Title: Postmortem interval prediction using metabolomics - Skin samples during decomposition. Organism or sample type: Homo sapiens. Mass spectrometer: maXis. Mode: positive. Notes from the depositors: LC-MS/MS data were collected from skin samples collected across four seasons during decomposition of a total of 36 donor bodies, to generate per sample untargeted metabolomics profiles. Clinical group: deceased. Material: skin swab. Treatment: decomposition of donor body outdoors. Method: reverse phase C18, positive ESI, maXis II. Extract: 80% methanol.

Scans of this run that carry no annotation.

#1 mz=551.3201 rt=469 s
[161.130, 3]
[209.176, 3]
[211.090, 5]
[222.144, 3]
[241.208, 2]
[252.177, 3]
[253.110, 2]
[253.165, 5]
[253.178, 6]
[263.113, 3]
[265.187, 3]
[270.169, 3]
[277.167, 2]
[277.213, 3]
[279.239, 3]
[293.209, 5]
[337.267, 4]
[419.244, 5]
[451.260, 3]
[477.243, 3]
[495.250, 5]
[534.384, 3]
[534.405, 3]
[548.459, 3]
[549.275, 3]
[549.372, 24]
[549.454, 3]
[551.319, 100]

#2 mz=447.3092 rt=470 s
[145.098, 5]
[167.068, 11]
[168.072, 4]
[189.153, 4]
[275.193, 7]
[303.229, 100]
[304.230, 21]
[389.157, 6]
[409.330, 5]
[445.241, 15]
[445.329, 5]
[445.371, 9]
[447.304, 29]

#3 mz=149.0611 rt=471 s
[105.021, 9]
[149.063, 100]

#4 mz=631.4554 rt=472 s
[81.029, 5]
[115.076, 8]
[147.035, 6]
[173.120, 5]
[195.105, 10]
[222.143, 5]
[243.159, 7]
[300.259, 6]
[311.220, 5]
[319.229, 17]
[320.173, 5]
[320.236, 6]
[321.175, 6]
[335.190, 6]
[335.220, 9]
[337.236, 13]
[337.268, 7]
[339.231, 5]
[354.187, 6]
[363.242, 5]
[614.481, 7]
[615.484, 6]
[628.404, 10]
[628.458, 7]
[628.500, 5]
[629.436, 41]
[629.509, 5]
[631.459, 100]

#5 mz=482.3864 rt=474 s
[97.068, 15]
[98.057, 17]
[114.023, 14]
[114.057, 19]
[125.096, 14]
[135.085, 21]
[137.096, 14]
[155.070, 17]
[155.102, 44]
[168.137, 100]
[173.125, 27]
[177.128, 16]
[185.141, 17]
[186.151, 34]
[194.114, 17]
[202.108, 31]
[202.142, 63]
[244.183, 14]
[249.149, 15]
[251.175, 14]
[275.204, 16]
[293.205, 30]
[297.240, 14]
[303.240, 14]
[311.268, 18]
[447.325, 22]
[479.318, 15]
[479.379, 25]

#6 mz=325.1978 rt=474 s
[93.074, 5]
[95.079, 5]
[109.069, 5]
[109.102, 5]
[111.088, 3]
[121.105, 8]
[171.182, 6]
[181.160, 4]
[185.161, 7]
[189.108, 5]
[193.200, 7]
[199.169, 4]
[241.209, 5]
[248.240, 3]
[249.187, 5]
[256.275, 6]
[265.223, 7]
[265.256, 10]
[266.244, 5]
[273.167, 4]
[283.207, 4]
[283.266, 20]
[284.192, 3]
[305.292, 4]
[307.197, 6]
[307.252, 3]
[323.278, 8]
[325.201, 100]

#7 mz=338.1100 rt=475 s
[95.083, 46]
[109.110, 30]
[121.104, 50]
[125.131, 26]
[133.058, 35]
[135.125, 31]
[151.126, 30]
[161.129, 37]
[167.123, 35]
[169.147, 42]
[170.165, 40]
[179.097, 34]
[179.130, 45]
[181.152, 37]
[189.167, 26]
[191.172, 29]
[198.153, 34]
[207.177, 58]
[209.188, 32]
[235.166, 27]
[245.178, 31]
[263.238, 100]
[264.212, 50]
[276.217, 43]
[277.235, 37]
[281.254, 37]
[301.300, 38]
[336.267, 27]

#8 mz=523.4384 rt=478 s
[93.061, 10]
[95.088, 24]
[149.087, 10]
[151.116, 16]
[159.086, 13]
[165.139, 14]
[173.115, 15]
[179.143, 32]
[189.107, 17]
[199.119, 12]
[201.107, 10]
[208.155, 17]
[211.207, 50]
[212.220, 12]
[227.131, 9]
[260.197, 11]
[277.176, 13]
[277.215, 91]
[278.197, 12]
[278.228, 24]
[295.226, 100]
[296.235, 9]
[352.334, 11]
[505.438, 13]
[507.358, 11]
[507.418, 11]
[521.317, 14]
[521.403, 24]

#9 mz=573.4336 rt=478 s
[121.091, 58]
[163.150, 58]
[201.172, 71]
[202.123, 58]
[211.168, 64]
[223.058, 58]
[237.113, 73]
[247.164, 51]
[261.112, 81]
[270.146, 52]
[274.149, 79]
[277.219, 90]
[279.237, 95]
[287.137, 58]
[289.198, 54]
[293.219, 87]
[320.172, 56]
[337.106, 100]
[365.109, 52]
[365.134, 66]
[401.362, 80]
[405.289, 52]
[436.198, 65]
[455.313, 59]
[457.313, 53]
[553.404, 70]
[557.459, 68]
[571.434, 53]

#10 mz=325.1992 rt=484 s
[115.078, 7]
[157.118, 6]
[184.169, 5]
[211.170, 6]
[213.005, 7]
[213.841, 2]
[226.141, 3]
[242.253, 6]
[256.266, 9]
[256.939, 8]
[265.062, 2]
[265.253, 11]
[266.248, 5]
[281.154, 4]
[283.155, 5]
[283.262, 14]
[290.239, 7]
[292.194, 4]
[293.171, 4]
[308.152, 6]
[309.235, 5]
[322.281, 4]
[323.234, 6]
[325.197, 100]

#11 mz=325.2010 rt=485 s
[97.073, 6]
[102.089, 6]
[111.119, 4]
[125.137, 4]
[142.129, 5]
[169.064, 7]
[177.161, 6]
[198.180, 6]
[211.077, 3]
[249.109, 3]
[265.258, 7]
[266.224, 3]
[275.285, 10]
[276.925, 1]
[283.257, 4]
[284.905, 7]
[289.188, 4]
[323.215, 6]
[323.253, 3]
[323.286, 4]
[325.203, 100]

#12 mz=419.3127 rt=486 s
[108.855, 25]
[137.096, 16]
[149.055, 38]
[152.079, 18]
[193.126, 16]
[283.094, 19]
[303.165, 9]
[303.228, 100]
[304.230, 23]
[360.329, 22]
[367.060, 17]
[367.192, 10]
[373.319, 31]
[373.427, 29]
[381.331, 16]
[384.329, 20]
[401.358, 16]

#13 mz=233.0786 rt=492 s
[232.848, 14]
[233.082, 100]

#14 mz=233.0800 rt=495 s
[189.126, 7]
[233.079, 100]

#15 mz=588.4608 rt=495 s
[227.187, 4]
[277.207, 7]
[278.218, 9]
[288.194, 5]
[290.168, 4]
[295.227, 9]
[306.207, 100]
[307.173, 6]
[307.216, 28]
[341.305, 7]
[573.440, 4]
[588.466, 37]

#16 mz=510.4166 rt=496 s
[86.064, 6]
[97.102, 6]
[152.107, 6]
[153.096, 6]
[163.107, 5]
[170.119, 73]
[171.082, 7]
[171.120, 6]
[173.115, 5]
[189.110, 6]
[193.124, 5]
[213.147, 9]
[223.191, 5]
[228.102, 8]
[228.159, 100]
[229.164, 18]
[242.217, 5]
[246.174, 10]
[279.219, 7]
[323.294, 85]
[324.301, 26]
[337.198, 5]
[348.270, 6]
[493.315, 6]
[493.362, 11]
[493.387, 11]
[507.363, 6]
[508.356, 6]

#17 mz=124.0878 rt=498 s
[123.063, 16]
[123.118, 13]
[124.086, 100]

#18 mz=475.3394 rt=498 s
[151.112, 5]
[166.083, 6]
[170.098, 5]
[195.104, 10]
[214.234, 8]
[238.218, 6]
[271.190, 4]
[275.135, 6]
[303.121, 7]
[303.234, 100]
[304.234, 36]
[305.225, 4]
[361.239, 5]
[386.322, 6]
[394.348, 5]
[430.419, 6]
[457.299, 5]
[473.323, 5]

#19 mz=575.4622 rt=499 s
[95.093, 20]
[97.106, 26]
[105.072, 30]
[172.142, 26]
[175.143, 37]
[177.118, 20]
[189.120, 28]
[239.083, 21]
[259.197, 20]
[265.205, 20]
[271.169, 23]
[275.189, 21]
[277.205, 59]
[278.219, 28]
[279.236, 89]
[280.238, 20]
[289.273, 27]
[293.214, 100]
[295.223, 95]
[297.243, 35]
[308.226, 21]
[389.331, 32]
[404.365, 25]
[461.370, 21]
[475.362, 28]
[476.382, 22]
[557.432, 33]
[573.434, 32]

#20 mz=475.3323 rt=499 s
[81.074, 12]
[122.094, 9]
[123.108, 13]
[193.128, 10]
[195.038, 14]
[195.105, 21]
[207.110, 9]
[264.249, 5]
[275.204, 8]
[285.178, 6]
[287.240, 11]
[303.228, 100]
[304.241, 11]
[313.243, 8]
[327.147, 10]
[329.130, 14]
[331.261, 15]
[339.211, 6]
[361.214, 9]
[361.259, 10]
[385.299, 13]
[421.979, 6]
[438.335, 9]
[456.367, 7]
[472.413, 7]
[473.313, 9]
[473.425, 10]
[475.339, 22]

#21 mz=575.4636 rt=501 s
[95.082, 36]
[107.087, 30]
[109.095, 28]
[149.132, 41]
[162.121, 25]
[163.117, 42]
[163.153, 33]
[189.097, 25]
[213.130, 33]
[213.150, 34]
[263.245, 26]
[277.217, 72]
[278.212, 58]
[279.230, 100]
[291.189, 33]
[293.218, 50]
[295.224, 78]
[297.247, 49]
[299.259, 30]
[301.216, 31]
[389.344, 57]
[403.355, 52]
[419.364, 30]
[475.358, 29]
[557.446, 45]
[559.469, 26]
[573.364, 26]
[573.406, 29]

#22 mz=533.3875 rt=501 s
[113.097, 8]
[115.067, 9]
[162.067, 7]
[170.115, 9]
[193.117, 8]
[197.100, 9]
[200.115, 12]
[203.132, 6]
[222.127, 7]
[239.241, 6]
[241.211, 6]
[252.126, 9]
[252.169, 6]
[253.131, 15]
[259.206, 7]
[265.225, 7]
[280.185, 7]
[290.214, 8]
[296.220, 8]
[307.196, 6]
[325.180, 7]
[333.243, 6]
[333.287, 8]
[341.299, 13]
[449.343, 6]
[515.440, 10]
[530.435, 6]
[533.388, 100]

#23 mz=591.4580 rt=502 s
[99.084, 10]
[135.082, 10]
[151.119, 16]
[175.144, 14]
[189.108, 27]
[213.124, 12]
[251.237, 24]
[259.200, 10]
[263.212, 14]
[273.183, 11]
[275.185, 12]
[277.212, 67]
[278.216, 18]
[279.236, 26]
[280.226, 11]
[288.193, 12]
[293.171, 13]
[293.213, 19]
[295.194, 18]
[295.228, 82]
[296.263, 15]
[297.242, 22]
[306.196, 30]
[307.210, 26]
[318.227, 10]
[335.222, 45]
[589.434, 33]
[591.460, 100]

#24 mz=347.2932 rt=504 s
[139.149, 16]
[252.263, 7]
[347.292, 100]

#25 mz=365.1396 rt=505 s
[109.101, 6]
[111.106, 1]
[147.122, 6]
[151.151, 4]
[163.072, 3]
[197.142, 5]
[201.158, 3]
[235.196, 3]
[241.220, 4]
[243.107, 4]
[245.230, 3]
[263.239, 3]
[269.257, 5]
[295.178, 3]
[308.293, 4]
[326.212, 2]
[363.321, 4]
[365.136, 100]

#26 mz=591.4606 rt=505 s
[125.079, 8]
[153.089, 8]
[183.139, 23]
[189.110, 8]
[260.205, 9]
[261.229, 8]
[262.221, 8]
[277.217, 25]
[278.221, 10]
[279.228, 25]
[280.228, 9]
[288.199, 24]
[289.188, 10]
[293.209, 10]
[295.228, 49]
[296.227, 8]
[297.245, 24]
[298.249, 9]
[306.155, 11]
[306.209, 100]
[307.211, 38]
[335.226, 12]
[403.347, 7]
[588.429, 14]
[588.467, 26]
[589.403, 17]
[589.451, 27]
[591.463, 67]

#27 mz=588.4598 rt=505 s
[183.141, 6]
[260.201, 6]
[277.214, 12]
[279.224, 8]
[288.197, 26]
[289.195, 6]
[295.229, 13]
[297.247, 6]
[306.208, 100]
[307.212, 26]
[308.211, 5]
[335.224, 6]
[588.466, 26]

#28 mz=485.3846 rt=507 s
[149.091, 4]
[149.133, 5]
[171.103, 7]
[182.134, 5]
[189.120, 6]
[209.123, 5]
[211.140, 12]
[215.130, 4]
[219.213, 4]
[229.145, 88]
[230.138, 8]
[231.140, 6]
[233.194, 4]
[239.240, 9]
[297.277, 100]
[298.244, 4]
[298.279, 21]
[333.266, 6]
[388.322, 5]
[424.383, 7]
[467.312, 5]
[467.378, 30]
[482.399, 5]
[483.356, 4]

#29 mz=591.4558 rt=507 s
[95.042, 14]
[165.124, 12]
[183.130, 15]
[189.107, 17]
[239.153, 13]
[241.200, 13]
[249.236, 17]
[260.188, 13]
[275.202, 15]
[277.216, 56]
[278.217, 21]
[279.229, 100]
[288.192, 26]
[292.203, 13]
[295.227, 48]
[297.180, 13]
[297.210, 16]
[297.243, 67]
[306.206, 99]
[307.212, 50]
[309.202, 16]
[335.219, 48]
[335.311, 13]
[403.369, 21]
[588.435, 28]
[588.485, 18]
[589.430, 65]
[591.461, 96]

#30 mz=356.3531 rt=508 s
[294.299, 100]
[298.125, 60]
[338.337, 91]
[344.978, 24]

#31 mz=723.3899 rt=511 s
[131.088, 3]
[221.110, 3]
[250.204, 2]
[253.152, 3]
[271.207, 2]
[277.225, 3]
[278.144, 2]
[281.180, 2]
[368.945, 3]
[481.137, 5]
[499.136, 3]
[521.270, 4]
[522.284, 3]
[537.224, 4]
[538.173, 2]
[555.176, 2]
[555.236, 3]
[557.140, 2]
[611.162, 2]
[611.266, 6]
[667.325, 14]
[668.163, 3]
[668.292, 3]
[668.327, 5]
[707.542, 3]
[708.569, 4]
[720.526, 3]
[723.390, 100]

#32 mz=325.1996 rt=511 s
[91.053, 8]
[120.089, 7]
[123.120, 10]
[163.101, 8]
[187.137, 6]
[247.225, 4]
[256.272, 11]
[267.280, 3]
[283.233, 8]
[323.302, 19]
[325.199, 100]

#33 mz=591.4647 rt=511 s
[159.114, 9]
[169.116, 11]
[169.156, 10]
[173.121, 13]
[179.134, 10]
[183.138, 34]
[233.209, 10]
[243.192, 12]
[251.242, 23]
[261.214, 10]
[277.174, 9]
[277.220, 30]
[278.214, 12]
[279.230, 83]
[280.233, 20]
[293.204, 10]
[295.228, 16]
[297.244, 100]
[298.244, 22]
[306.201, 20]
[307.200, 17]
[309.204, 12]
[337.261, 9]
[338.245, 9]
[575.407, 8]
[588.444, 17]
[589.392, 14]
[589.452, 24]

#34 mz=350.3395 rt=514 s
[107.049, 1]
[112.072, 5]
[168.130, 3]
[168.150, 2]
[182.070, 3]
[183.165, 2]
[187.112, 3]
[192.089, 1]
[193.201, 2]
[210.133, 2]
[211.129, 1]
[266.203, 2]
[294.285, 2]
[308.304, 1]
[308.340, 2]
[319.361, 2]
[348.299, 2]
[350.343, 100]

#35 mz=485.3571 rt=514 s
[121.102, 8]
[163.067, 10]
[163.151, 6]
[169.084, 7]
[183.134, 5]
[187.101, 5]
[190.121, 7]
[213.134, 5]
[229.144, 10]
[235.192, 5]
[239.218, 6]
[246.206, 5]
[279.239, 5]
[283.236, 9]
[294.200, 5]
[295.229, 5]
[295.261, 10]
[297.260, 6]
[300.251, 8]
[319.331, 7]
[355.077, 5]
[438.336, 5]
[447.422, 5]
[482.449, 6]
[483.302, 7]
[483.349, 16]
[483.473, 5]
[485.356, 100]

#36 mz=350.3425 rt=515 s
[95.046, 6]
[170.154, 7]
[210.186, 9]
[219.202, 12]
[224.208, 3]
[275.211, 5]
[293.199, 7]
[294.276, 6]
[317.217, 6]
[331.318, 9]
[348.323, 6]
[350.340, 100]

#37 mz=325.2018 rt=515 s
[102.096, 7]
[195.130, 7]
[275.302, 5]
[306.210, 14]
[307.839, 3]
[323.178, 8]
[323.347, 6]
[325.198, 100]

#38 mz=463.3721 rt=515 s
[93.065, 21]
[121.105, 21]
[162.982, 22]
[163.108, 23]
[170.110, 16]
[173.079, 20]
[179.059, 21]
[182.120, 24]
[183.053, 18]
[183.065, 17]
[187.117, 16]
[189.155, 22]
[195.092, 19]
[226.147, 17]
[271.161, 20]
[335.321, 28]
[401.322, 35]
[401.340, 41]
[402.345, 20]
[417.379, 19]
[419.281, 18]
[419.348, 32]
[423.328, 22]
[444.367, 17]
[445.348, 100]
[448.326, 16]
[461.351, 51]
[461.385, 29]

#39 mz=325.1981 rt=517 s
[109.078, 8]
[109.100, 14]
[163.094, 7]
[181.125, 8]
[234.179, 6]
[255.166, 8]
[284.255, 4]
[323.190, 5]
[323.297, 17]
[323.331, 7]
[325.202, 100]

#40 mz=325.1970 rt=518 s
[97.097, 9]
[101.062, 9]
[114.969, 6]
[186.225, 5]
[273.181, 7]
[309.193, 9]
[322.079, 3]
[323.309, 8]
[325.200, 100]

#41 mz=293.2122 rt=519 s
[95.045, 58]
[96.054, 86]
[97.070, 64]
[113.087, 42]
[115.036, 69]
[118.060, 46]
[125.061, 90]
[147.115, 69]
[151.083, 51]
[152.129, 45]
[155.101, 44]
[159.115, 48]
[163.111, 87]
[165.130, 51]
[177.074, 54]
[177.123, 56]
[183.110, 65]
[207.141, 53]
[223.129, 52]
[241.193, 58]
[247.143, 45]
[259.184, 50]
[259.213, 72]
[275.177, 50]
[275.201, 100]
[277.204, 87]
[291.184, 54]
[291.227, 75]

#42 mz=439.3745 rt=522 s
[95.068, 10]
[95.091, 12]
[123.115, 11]
[139.117, 16]
[159.101, 10]
[161.094, 9]
[167.079, 9]
[177.160, 9]
[178.166, 9]
[180.990, 10]
[197.188, 10]
[213.116, 9]
[223.126, 11]
[247.139, 14]
[248.205, 9]
[251.176, 10]
[263.241, 9]
[265.251, 23]
[266.249, 17]
[277.205, 10]
[283.269, 9]
[403.349, 16]
[421.211, 9]
[421.367, 100]
[422.326, 13]
[422.359, 50]
[425.383, 10]
[437.346, 37]

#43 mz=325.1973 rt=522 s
[183.798, 4]
[211.162, 15]
[258.709, 11]
[269.112, 15]
[269.138, 15]
[305.325, 7]
[307.159, 11]
[323.183, 11]
[323.276, 14]
[325.198, 100]

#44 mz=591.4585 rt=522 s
[97.094, 8]
[111.087, 6]
[189.117, 8]
[221.120, 6]
[273.196, 7]
[277.214, 13]
[279.216, 8]
[290.198, 9]
[291.243, 6]
[293.222, 11]
[295.231, 11]
[297.231, 9]
[306.207, 9]
[309.207, 10]
[310.250, 8]
[311.196, 9]
[311.220, 13]
[333.216, 7]
[335.220, 12]
[335.263, 10]
[336.224, 8]
[337.245, 6]
[337.277, 6]
[574.471, 6]
[588.454, 16]
[589.382, 9]
[589.447, 15]
[591.461, 100]

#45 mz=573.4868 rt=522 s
[95.085, 9]
[109.102, 10]
[125.099, 10]
[177.128, 16]
[188.138, 8]
[191.177, 8]
[231.154, 9]
[233.161, 9]
[247.245, 16]
[259.207, 11]
[263.199, 9]
[265.251, 12]
[275.178, 9]
[277.212, 13]
[290.208, 10]
[292.178, 11]
[293.180, 9]
[293.211, 33]
[295.237, 13]
[317.167, 16]
[337.111, 11]
[411.322, 9]
[419.327, 8]
[459.377, 8]
[557.352, 8]
[571.373, 14]
[571.446, 12]
[573.483, 100]

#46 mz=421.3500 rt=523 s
[109.102, 16]
[121.105, 6]
[123.079, 7]
[149.098, 5]
[163.101, 4]
[163.151, 7]
[164.153, 4]
[173.133, 12]
[175.117, 9]
[175.138, 8]
[176.107, 5]
[180.987, 6]
[189.123, 5]
[191.171, 10]
[203.144, 6]
[204.152, 4]
[215.178, 4]
[217.159, 100]
[218.161, 26]
[231.178, 7]
[243.185, 5]
[244.186, 5]
[257.177, 4]
[295.233, 10]
[325.243, 7]
[367.186, 5]
[403.342, 6]
[419.352, 7]

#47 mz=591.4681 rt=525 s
[81.069, 18]
[97.101, 16]
[167.144, 17]
[177.169, 22]
[189.117, 18]
[207.135, 17]
[235.120, 21]
[247.217, 26]
[263.233, 37]
[277.216, 46]
[279.230, 19]
[293.214, 64]
[293.249, 72]
[295.235, 33]
[297.295, 16]
[306.206, 54]
[309.247, 100]
[310.247, 34]
[311.229, 34]
[321.265, 36]
[322.286, 18]
[335.222, 48]
[337.275, 63]
[338.282, 32]
[572.498, 21]
[588.465, 35]
[589.426, 50]
[589.492, 45]

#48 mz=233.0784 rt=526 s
[165.098, 8]
[216.056, 12]
[233.075, 100]

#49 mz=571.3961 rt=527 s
[113.065, 12]
[125.081, 12]
[127.123, 13]
[167.142, 14]
[183.163, 17]
[195.138, 13]
[202.161, 14]
[210.204, 14]
[239.242, 12]
[273.195, 14]
[279.169, 14]
[279.199, 14]
[279.248, 12]
[287.272, 13]
[288.178, 17]
[288.222, 13]
[291.197, 39]
[310.259, 13]
[317.177, 17]
[318.143, 14]
[318.175, 16]
[331.260, 15]
[437.314, 12]
[497.327, 21]
[555.425, 14]
[569.421, 19]
[569.457, 36]
[571.405, 100]

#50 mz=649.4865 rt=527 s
[132.096, 18]
[151.078, 17]
[187.140, 17]
[195.102, 33]
[213.135, 18]
[220.126, 19]
[247.146, 19]
[250.184, 17]
[252.158, 16]
[268.203, 20]
[319.169, 17]
[319.237, 35]
[337.089, 37]
[337.268, 17]
[339.287, 24]
[340.287, 24]
[350.296, 41]
[353.264, 34]
[356.297, 20]
[602.410, 17]
[613.320, 20]
[631.493, 20]
[646.464, 22]
[646.490, 17]
[646.535, 19]
[647.455, 71]
[647.534, 21]
[649.486, 100]

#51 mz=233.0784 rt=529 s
[232.199, 11]
[233.075, 100]
[233.387, 4]
